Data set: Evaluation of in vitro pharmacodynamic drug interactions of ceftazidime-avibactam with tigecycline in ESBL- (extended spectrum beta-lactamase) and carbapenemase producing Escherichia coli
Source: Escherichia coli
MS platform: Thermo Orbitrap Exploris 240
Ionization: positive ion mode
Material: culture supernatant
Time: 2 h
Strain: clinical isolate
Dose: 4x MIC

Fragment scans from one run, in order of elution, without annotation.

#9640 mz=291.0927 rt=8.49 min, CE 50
178.0587 100, 176.0657 44, 98.0965 17, 164.9205 16, 154.0835 16, 132.0537 7, 98.0603 5, 133.0380 4, 110.0717 4, 178.0090 3, 95.0163 2, 273.2795 2

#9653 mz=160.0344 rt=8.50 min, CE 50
160.0346 100, 112.3841 27, 71.4313 25, 49.8767 25, 49.6521 25, 52.7111 25, 44.9111 24

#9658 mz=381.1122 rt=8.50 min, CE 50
313.1250 100, 313.0753 30, 62.9818 21, 268.1638 19, 232.0794 11, 120.0809 7, 199.0571 7, 310.2586 6

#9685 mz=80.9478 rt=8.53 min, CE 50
80.9477 100, 54.0340 16, 53.3431 12, 49.4758 12, 67.1621 11

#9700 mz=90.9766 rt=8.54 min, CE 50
45.0528 100, 79.8736 60, 43.3143 58, 70.3235 53, 58.4523 52, 53.8663 51, 75.7682 51

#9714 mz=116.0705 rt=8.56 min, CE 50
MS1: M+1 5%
70.0651 100, 116.0706 23

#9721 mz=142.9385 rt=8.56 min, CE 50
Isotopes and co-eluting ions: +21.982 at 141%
72.0809 100, 44.3996 55, 119.9815 52, 57.2466 45, 70.0649 44

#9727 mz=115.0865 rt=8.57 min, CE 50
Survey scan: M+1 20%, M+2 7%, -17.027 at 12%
70.0650 100, 115.0865 10, 97.0761 3, 50.9520 1

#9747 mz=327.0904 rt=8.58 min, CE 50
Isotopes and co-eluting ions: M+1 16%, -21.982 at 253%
327.0924 100, 70.0652 42, 304.0110 36, 287.7419 34, 202.9065 33

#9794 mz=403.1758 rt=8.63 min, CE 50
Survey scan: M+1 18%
70.0653 100, 195.0763 82, 153.0663 82, 125.0713 67, 403.1752 50, 86.0962 43, 283.1279 36, 297.2587 25

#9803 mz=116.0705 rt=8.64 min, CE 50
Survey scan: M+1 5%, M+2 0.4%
70.0651 100, 116.0705 22

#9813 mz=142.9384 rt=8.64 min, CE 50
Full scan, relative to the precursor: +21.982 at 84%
72.0807 100, 44.0495 33, 86.0966 33, 138.0064 26, 70.0648 26

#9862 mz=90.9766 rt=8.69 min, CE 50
45.0528 100, 57.0523 66, 69.3282 61, 42.1595 60, 73.4733 58

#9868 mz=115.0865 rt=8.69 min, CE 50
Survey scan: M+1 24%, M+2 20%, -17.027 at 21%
70.0650 100, 115.0864 9, 97.0758 2, 80.9405 1

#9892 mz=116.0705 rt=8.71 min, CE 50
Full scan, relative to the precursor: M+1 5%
70.0651 100, 116.0706 22

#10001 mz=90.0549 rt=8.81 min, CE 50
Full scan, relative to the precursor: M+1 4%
44.0494 100, 90.0549 6

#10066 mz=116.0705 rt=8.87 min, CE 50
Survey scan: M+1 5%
70.0651 100, 116.0706 24

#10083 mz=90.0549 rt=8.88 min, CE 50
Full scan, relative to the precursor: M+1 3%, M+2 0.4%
44.0494 100, 90.0549 6

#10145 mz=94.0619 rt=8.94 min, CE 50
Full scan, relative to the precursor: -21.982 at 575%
47.0532 100, 94.0646 9, 40.7374 3, 50.2787 3, 55.2950 3

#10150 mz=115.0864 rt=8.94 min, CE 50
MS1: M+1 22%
70.0650 100, 115.0863 9, 97.0763 3, 44.0495 2, 72.8782 1

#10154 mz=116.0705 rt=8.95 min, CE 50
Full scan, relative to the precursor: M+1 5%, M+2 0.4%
70.0651 100, 116.0705 24

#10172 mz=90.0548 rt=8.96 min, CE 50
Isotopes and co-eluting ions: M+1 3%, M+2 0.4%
44.0494 100, 90.0550 5

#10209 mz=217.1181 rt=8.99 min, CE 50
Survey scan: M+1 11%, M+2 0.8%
70.0651 100, 217.1182 3

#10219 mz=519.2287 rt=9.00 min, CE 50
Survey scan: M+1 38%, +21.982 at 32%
86.0963 100, 267.1102 43, 391.1180 43, 403.6982 42

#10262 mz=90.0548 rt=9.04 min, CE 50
44.0494 100, 90.0549 5

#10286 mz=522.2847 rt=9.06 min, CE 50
84.0810 100, 86.0968 76, 70.0650 71, 129.1022 68, 416.8405 43, 108.8527 42, 134.0856 42, 72.8882 40

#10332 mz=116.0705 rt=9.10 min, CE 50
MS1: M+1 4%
70.0650 100, 116.0705 22

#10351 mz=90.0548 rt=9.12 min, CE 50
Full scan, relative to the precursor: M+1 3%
44.0494 100, 90.0549 6

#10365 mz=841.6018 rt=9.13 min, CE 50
487.7852 100, 348.1007 95, 203.9517 95, 98.0670 82

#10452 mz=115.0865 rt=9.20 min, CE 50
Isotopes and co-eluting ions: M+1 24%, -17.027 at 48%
70.0651 100, 115.0865 10, 97.0762 3, 42.0012 1

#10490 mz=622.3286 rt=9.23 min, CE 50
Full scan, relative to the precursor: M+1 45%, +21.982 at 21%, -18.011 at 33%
70.0651 100, 467.8145 41, 148.0616 34, 188.8933 33

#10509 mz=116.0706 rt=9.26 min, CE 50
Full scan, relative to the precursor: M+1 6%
70.0651 100, 116.0706 24

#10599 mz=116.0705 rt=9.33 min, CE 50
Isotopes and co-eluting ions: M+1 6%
70.0651 100, 116.0706 23

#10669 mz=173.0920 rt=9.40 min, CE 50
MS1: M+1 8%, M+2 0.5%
70.0650 100, 173.0923 4

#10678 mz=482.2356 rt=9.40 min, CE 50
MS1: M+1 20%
70.0650 100, 84.0812 55, 165.1350 46, 154.0412 41

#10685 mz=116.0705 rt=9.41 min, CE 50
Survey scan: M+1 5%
70.0651 100, 116.0705 22

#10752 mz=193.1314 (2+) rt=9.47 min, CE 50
70.0651 100, 86.0964 14, 175.1193 11, 288.2043 9, 60.0557 6, 228.4188 6, 116.0707 5, 66.8114 3, 62.0235 3, 75.4537 3, 72.1938 3, 86.6627 3, 128.6871 2, 68.4409 2, 120.3394 2

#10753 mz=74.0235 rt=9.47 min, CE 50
56.0494 100, 57.0335 44, 44.0494 5, 74.0237 4, 70.0652 2

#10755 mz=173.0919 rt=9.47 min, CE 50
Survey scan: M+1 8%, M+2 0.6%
70.0651 100, 173.0921 5

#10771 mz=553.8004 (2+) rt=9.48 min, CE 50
228.4079 100, 143.1179 85, 228.4586 58, 127.0867 56, 155.0820 52, 936.5018 43, 835.4781 25, 187.1081 24, 834.7641 23, 183.1502 23, 920.5187 23, 136.8722 22, 354.5822 20, 182.9927 19, 129.1020 19, 117.3354 18, 228.5595 17

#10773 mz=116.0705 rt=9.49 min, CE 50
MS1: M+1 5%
70.0651 100, 116.0706 23

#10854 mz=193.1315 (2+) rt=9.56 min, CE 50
70.0651 100, 86.0963 16, 175.1191 15, 228.4311 15, 228.3987 8, 288.2018 5, 60.0557 4, 116.0712 4, 158.0917 3, 156.1134 2, 71.0687 2, 61.6516 2, 115.0862 2, 71.8766 2

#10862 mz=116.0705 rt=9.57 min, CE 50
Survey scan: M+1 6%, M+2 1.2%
70.0651 100, 116.0706 24

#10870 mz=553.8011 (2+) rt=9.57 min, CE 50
228.4064 100, 143.1185 57, 127.0866 53, 155.0822 45, 187.1083 40, 936.4877 39, 835.4753 35, 228.4386 31, 183.1503 15, 821.4578 13, 115.0865 13, 244.1298 12, 654.6249 11, 863.4711 11, 128.6750 11, 462.7431 10, 197.1043 10, 312.1340 10, 209.2466 9

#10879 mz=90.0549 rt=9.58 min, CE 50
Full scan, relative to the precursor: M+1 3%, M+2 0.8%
44.0495 100, 90.0549 6

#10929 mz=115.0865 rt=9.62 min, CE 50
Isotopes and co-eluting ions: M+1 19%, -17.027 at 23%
70.0651 100, 115.0864 10, 97.0764 2, 49.9334 1

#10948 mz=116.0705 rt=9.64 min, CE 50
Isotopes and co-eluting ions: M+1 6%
70.0651 100, 116.0705 24

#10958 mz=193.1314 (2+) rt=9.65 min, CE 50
70.0650 100, 86.0964 19, 175.1187 14, 136.0757 11, 288.2043 10, 228.4177 10, 116.0707 5, 60.0556 5, 158.0926 4, 91.0544 4, 110.0715 3, 119.0493 3, 156.1132 2, 95.0599 2, 72.0805 2, 69.0699 2, 71.0684 2, 220.4831 2, 245.1424 1, 198.6275 1

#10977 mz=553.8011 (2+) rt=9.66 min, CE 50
228.4060 100, 143.1178 68, 936.4892 40, 187.1078 40, 228.4382 39, 127.0866 36, 155.0820 36, 835.4860 25, 167.5279 12, 183.1505 12, 217.7948 12, 1026.7977 12, 1076.4336 11, 199.8054 10, 272.1015 10, 167.4837 10

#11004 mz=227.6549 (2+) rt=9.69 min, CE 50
70.0650 100, 84.0807 15, 183.1490 9, 244.1656 7, 86.0963 7, 130.0862 6, 147.1128 6, 129.1021 5, 71.0684 2, 211.1441 2, 226.1541 2, 101.1074 1, 115.0866 1

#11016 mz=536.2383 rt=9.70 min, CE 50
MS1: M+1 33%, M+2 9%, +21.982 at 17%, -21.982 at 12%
70.0649 100, 84.0809 32, 480.5733 22, 93.9209 17
